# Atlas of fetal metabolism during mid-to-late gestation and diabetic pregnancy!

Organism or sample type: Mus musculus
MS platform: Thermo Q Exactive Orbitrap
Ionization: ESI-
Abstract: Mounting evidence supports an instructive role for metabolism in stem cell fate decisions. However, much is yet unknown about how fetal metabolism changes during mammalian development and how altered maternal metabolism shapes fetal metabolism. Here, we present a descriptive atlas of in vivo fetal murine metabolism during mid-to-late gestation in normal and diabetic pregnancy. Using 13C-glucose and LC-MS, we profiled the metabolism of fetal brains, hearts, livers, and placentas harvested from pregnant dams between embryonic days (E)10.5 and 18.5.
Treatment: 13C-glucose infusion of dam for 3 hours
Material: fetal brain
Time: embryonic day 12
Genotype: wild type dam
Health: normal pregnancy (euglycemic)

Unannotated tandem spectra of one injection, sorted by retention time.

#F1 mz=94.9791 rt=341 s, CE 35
76.969:999 94.979:486

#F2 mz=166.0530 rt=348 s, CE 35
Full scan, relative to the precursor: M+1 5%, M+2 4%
68.994:48 79.956:355 80.964:33 122.966:10 166.053:999

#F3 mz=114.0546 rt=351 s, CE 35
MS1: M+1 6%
66.033:16 71.012:10 86.023:9 114.055:999

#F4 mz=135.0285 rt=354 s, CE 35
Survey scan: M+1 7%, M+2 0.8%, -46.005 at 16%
59.012:37 71.012:28 72.992:138 75.007:999 76.011:22
89.023:37 117.018:99 135.028:728

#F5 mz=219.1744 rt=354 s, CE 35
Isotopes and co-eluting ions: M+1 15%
114.055:10 219.175:999

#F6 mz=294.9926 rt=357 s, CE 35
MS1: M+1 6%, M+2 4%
57.065:52 64.093:47 83.012:229 84.963:56 111.007:850
120.976:541 129.018:244 135.028:133 138.986:879 144.995:128
155.014:999 159.046:276 177.057:543 188.985:479 189.000:96
207.929:65 232.992:470

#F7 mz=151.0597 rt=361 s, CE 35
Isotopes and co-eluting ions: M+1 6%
71.013:428 72.016:597 78.953:412 78.958:999 79.956:380
80.963:871 89.023:535 90.026:483 95.997:403 102.027:997
122.036:556

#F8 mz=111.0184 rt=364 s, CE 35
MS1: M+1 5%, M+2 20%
55.954:45 70.002:51 83.012:478 111.019:999

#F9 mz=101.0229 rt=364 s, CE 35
56.994:999 57.033:29 60.992:583 71.013:28 73.028:35
99.041:53 101.023:29

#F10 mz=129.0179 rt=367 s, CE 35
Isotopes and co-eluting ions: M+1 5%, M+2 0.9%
55.018:39 57.033:382 58.992:926 59.012:42 60.951:24
67.017:999 68.994:777 71.012:60 71.017:24 73.028:32
83.012:65 85.028:342 99.008:32 111.952:26 129.018:97

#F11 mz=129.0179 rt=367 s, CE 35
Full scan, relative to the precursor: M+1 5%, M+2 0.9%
50.986:28 53.041:29 57.033:33 58.029:35 59.012:44
60.962:32 70.028:226 72.992:193 74.938:42 85.028:67
86.023:137 87.043:102 88.039:999 102.019:63 108.981:41
114.018:908

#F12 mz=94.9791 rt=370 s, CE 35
76.969:999 94.979:450

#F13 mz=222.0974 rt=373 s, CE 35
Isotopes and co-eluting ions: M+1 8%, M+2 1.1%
57.033:82 59.012:88 59.984:112 60.992:999 71.012:103
73.028:397 83.012:41 87.007:62 101.023:341 130.049:107

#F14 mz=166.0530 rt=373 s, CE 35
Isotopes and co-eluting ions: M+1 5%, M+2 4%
68.994:53 79.956:348 80.964:27 96.019:8 124.006:17
124.014:54 166.053:999

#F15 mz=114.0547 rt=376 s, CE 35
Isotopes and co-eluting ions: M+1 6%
66.033:19 71.012:51 86.023:7 112.039:5 114.055:999

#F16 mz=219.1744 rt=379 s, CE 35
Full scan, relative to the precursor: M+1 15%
60.992:62 99.043:10 135.028:9 157.010:13 158.117:6
160.060:8 175.021:5 219.175:999

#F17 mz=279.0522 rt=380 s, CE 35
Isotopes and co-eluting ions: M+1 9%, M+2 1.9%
61.009:117 71.012:23 99.007:675 101.004:98 135.028:47
143.014:41 161.025:641 201.020:37 219.031:35 279.052:999

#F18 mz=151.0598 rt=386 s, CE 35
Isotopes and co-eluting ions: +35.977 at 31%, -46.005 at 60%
78.958:670 96.953:577 122.035:999 147.809:668

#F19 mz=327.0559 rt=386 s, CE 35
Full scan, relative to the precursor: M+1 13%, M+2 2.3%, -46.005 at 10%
75.007:131 89.023:27 129.018:20 135.028:999 166.053:158

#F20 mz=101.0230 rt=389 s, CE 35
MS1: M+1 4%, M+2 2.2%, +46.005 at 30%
56.994:999 57.033:56 60.992:573 71.012:35 73.028:25
83.012:34 90.027:22 94.867:28 99.041:64 101.023:23

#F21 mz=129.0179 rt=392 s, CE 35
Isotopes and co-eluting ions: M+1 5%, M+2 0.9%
57.033:444 58.992:648 67.017:999 68.021:28 68.994:680
71.012:45 74.023:25 83.012:70 85.028:858 86.031:32
129.018:204

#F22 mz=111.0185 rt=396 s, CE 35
62.977:117 80.964:699 83.012:999 111.019:788

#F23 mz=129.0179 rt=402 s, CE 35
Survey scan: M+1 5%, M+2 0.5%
53.015:175 73.028:213 74.023:999 86.023:248 87.044:715
87.055:921 88.039:640 100.881:214

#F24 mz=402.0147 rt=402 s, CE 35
65.999:466 85.028:361 87.007:999 111.099:400 128.034:755
129.018:976 137.005:384 143.045:830 166.053:463 242.034:482
342.078:573 387.680:474

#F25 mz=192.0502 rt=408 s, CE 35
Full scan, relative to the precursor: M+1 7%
58.028:22 74.023:230 86.023:138 88.039:761 100.039:21
132.029:999 133.032:21 192.050:53

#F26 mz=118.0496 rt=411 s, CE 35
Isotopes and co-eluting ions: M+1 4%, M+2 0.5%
72.008:999 74.023:954 118.050:408

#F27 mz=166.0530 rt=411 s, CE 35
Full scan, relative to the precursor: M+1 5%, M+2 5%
68.994:78 79.956:359 80.964:31 166.053:999

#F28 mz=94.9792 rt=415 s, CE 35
76.969:999 94.979:481

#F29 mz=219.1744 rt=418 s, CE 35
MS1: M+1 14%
219.090:14 219.129:8 219.175:999 219.210:10 219.249:7

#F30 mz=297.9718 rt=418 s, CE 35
79.956:50 124.006:999

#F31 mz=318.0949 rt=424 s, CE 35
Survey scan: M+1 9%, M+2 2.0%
60.992:248 78.958:468 96.968:83 122.984:36 124.999:361
126.002:20 152.995:240 167.010:37 171.005:999 181.026:62
182.058:121 197.021:280 226.048:92 256.095:31

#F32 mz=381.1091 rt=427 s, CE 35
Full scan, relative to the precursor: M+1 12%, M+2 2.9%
79.956:39 124.006:999

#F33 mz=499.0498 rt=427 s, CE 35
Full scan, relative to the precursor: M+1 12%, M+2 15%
124.006:999

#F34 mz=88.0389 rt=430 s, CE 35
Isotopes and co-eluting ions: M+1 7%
88.017:21 88.039:999 88.064:10

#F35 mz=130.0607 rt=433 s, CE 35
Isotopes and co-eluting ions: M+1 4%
88.039:999 88.060:22 89.042:21 128.034:20

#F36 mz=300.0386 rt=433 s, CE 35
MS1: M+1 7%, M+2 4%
71.012:40 79.956:46 87.007:21 115.002:162 124.006:999
175.023:240

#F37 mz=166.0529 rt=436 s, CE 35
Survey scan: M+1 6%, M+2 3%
68.994:120 79.956:376 80.964:37 88.039:9 122.031:21
126.002:19 166.053:999

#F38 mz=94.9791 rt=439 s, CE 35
76.969:999 94.979:467

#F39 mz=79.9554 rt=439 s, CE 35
79.936:18 79.956:999

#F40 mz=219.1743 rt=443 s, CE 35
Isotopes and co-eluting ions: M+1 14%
89.023:10 90.026:6 128.034:11 129.037:13 130.040:9
175.079:6 219.175:999

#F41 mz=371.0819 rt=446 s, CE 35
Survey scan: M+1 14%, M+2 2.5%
59.013:24 71.012:79 75.007:184 87.007:72 99.007:58
115.002:299 129.018:211 159.029:133 175.023:479 177.040:33
195.050:999

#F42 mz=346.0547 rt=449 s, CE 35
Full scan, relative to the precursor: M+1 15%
78.958:999 96.968:352 134.046:142 138.979:27 150.979:47
346.055:44

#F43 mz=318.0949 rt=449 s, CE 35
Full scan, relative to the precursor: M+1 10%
60.992:215 78.958:487 96.968:78 122.984:40 124.006:85
125.000:351 126.002:176 126.010:28 152.995:267 167.011:32
171.005:999 181.026:67 182.058:102 197.021:270 226.047:127
256.096:26

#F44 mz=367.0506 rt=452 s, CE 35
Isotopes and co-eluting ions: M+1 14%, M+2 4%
57.033:105 59.012:97 71.012:396 72.992:36 73.028:37
83.012:102 85.028:62 87.007:750 89.023:254 101.023:730
111.007:65 115.002:677 119.034:67 124.006:26 129.018:216
147.028:85 175.024:999 191.018:67

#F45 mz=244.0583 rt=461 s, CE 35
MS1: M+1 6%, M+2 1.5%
60.992:647 78.958:999 95.960:285 96.968:704 122.984:255
138.979:35 152.011:179

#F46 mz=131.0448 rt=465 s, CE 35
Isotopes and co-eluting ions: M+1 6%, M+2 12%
59.012:97 71.012:117 72.016:150 80.963:61 88.039:300
89.042:999 90.046:240 103.002:109 115.022:81 116.006:246
117.009:215

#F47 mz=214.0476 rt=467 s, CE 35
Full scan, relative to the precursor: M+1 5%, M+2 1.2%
78.958:609 140.010:999 152.994:245 171.005:24 214.048:387

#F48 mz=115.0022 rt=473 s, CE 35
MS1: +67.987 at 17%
68.994:51 71.012:999 71.049:64 72.007:23 72.016:69
72.992:32 78.957:29 87.007:41 115.002:88

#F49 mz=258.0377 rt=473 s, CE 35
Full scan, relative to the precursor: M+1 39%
74.023:170 75.027:76 78.958:142 102.055:224 128.034:347
146.045:999 161.189:60 177.834:67

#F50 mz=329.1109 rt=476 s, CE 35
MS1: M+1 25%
102.055:291 128.034:338 146.044:999

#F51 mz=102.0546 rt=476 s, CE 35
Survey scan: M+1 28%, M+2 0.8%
57.033:23 59.012:33 73.028:23 84.044:36 102.055:999

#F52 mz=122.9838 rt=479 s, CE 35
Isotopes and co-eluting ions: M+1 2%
78.958:999 79.956:56 122.984:62

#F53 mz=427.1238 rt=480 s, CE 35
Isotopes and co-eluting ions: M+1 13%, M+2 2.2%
60.992:232 78.958:456 95.960:53 96.968:999 122.984:158
152.010:73

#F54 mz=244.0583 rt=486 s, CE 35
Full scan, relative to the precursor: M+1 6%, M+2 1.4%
60.992:617 78.958:999 95.960:299 96.968:718 122.984:263
138.979:27 152.010:199

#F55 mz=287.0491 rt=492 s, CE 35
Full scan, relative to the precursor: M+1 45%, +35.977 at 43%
88.039:148 115.002:67 132.029:999 172.009:30

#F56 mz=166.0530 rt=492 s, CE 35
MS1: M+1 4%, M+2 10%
68.994:133 78.958:8 79.956:356 80.964:39 94.028:8
122.023:51 124.006:296 149.001:18 166.053:999

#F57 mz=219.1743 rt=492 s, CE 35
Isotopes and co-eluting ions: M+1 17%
219.084:12 219.132:7 219.138:8 219.175:999 219.253:10

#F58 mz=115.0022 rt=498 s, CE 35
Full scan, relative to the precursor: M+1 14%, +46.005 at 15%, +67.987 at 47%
50.996:27 58.921:30 59.012:101 68.994:55 70.056:68
71.012:999 71.049:42 72.016:48 74.023:84 83.876:36
115.002:109

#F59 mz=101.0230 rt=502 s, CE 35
55.017:31 56.994:999 57.033:27 60.992:556 71.012:22
99.041:42 101.023:51

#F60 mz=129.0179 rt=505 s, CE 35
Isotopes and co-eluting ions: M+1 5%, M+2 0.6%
71.012:101 87.044:36 88.039:999 114.018:65 115.002:263

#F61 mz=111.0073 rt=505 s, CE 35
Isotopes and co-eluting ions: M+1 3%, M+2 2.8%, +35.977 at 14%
68.049:156 68.994:999 69.033:190 69.052:93 85.028:103
85.047:122

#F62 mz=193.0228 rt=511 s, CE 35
71.012:100 75.007:634 78.957:180 80.964:348 114.018:121
124.006:999 129.018:169 131.917:74 136.931:113 152.001:492

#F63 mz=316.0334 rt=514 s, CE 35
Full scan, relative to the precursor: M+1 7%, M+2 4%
80.964:63 124.006:999 126.002:20 136.006:20 149.986:21
152.001:56 173.008:40 207.991:26 219.991:229 238.002:99
250.003:36 262.001:43 280.012:23 298.023:324

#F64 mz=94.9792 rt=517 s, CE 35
76.969:999 94.979:508

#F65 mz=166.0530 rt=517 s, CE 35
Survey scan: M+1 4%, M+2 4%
68.994:154 78.958:11 79.956:361 80.964:28 94.028:58
122.023:316 123.027:18 166.053:999

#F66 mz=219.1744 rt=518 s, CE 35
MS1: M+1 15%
78.958:72 104.034:6 219.175:999

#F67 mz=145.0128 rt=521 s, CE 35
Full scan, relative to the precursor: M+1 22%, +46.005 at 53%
57.033:92 71.012:35 73.028:150 101.023:999 102.026:103
102.054:48 128.034:20 145.013:95

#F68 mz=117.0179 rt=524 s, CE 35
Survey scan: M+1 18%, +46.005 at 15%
60.992:67 72.968:25 73.028:999 74.031:68 99.007:93
117.018:244

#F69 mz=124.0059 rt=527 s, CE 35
79.956:368 124.006:999

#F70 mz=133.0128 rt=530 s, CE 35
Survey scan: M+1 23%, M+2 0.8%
71.012:432 72.016:46 72.992:92 89.023:71 115.002:999
116.006:164 133.013:389

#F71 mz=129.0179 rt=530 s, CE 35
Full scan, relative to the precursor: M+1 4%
57.033:124 57.066:25 58.992:999 59.996:31 67.017:282
68.994:861 83.012:53 85.028:170 85.032:26 88.039:38
111.007:44 129.017:81

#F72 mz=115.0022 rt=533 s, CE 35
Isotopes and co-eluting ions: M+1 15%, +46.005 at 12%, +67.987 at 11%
59.012:36 61.969:24 68.994:59 70.056:24 71.012:999
71.049:40 72.016:52 115.002:126

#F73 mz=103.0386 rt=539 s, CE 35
57.033:219 59.012:999 59.049:75 60.008:203 60.016:32
73.028:32 73.914:30

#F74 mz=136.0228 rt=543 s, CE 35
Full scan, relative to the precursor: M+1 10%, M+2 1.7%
73.019:309 73.995:45 74.023:135 74.999:47 78.958:94
91.030:38 92.033:27 109.941:45 118.012:999 119.015:69
136.023:452
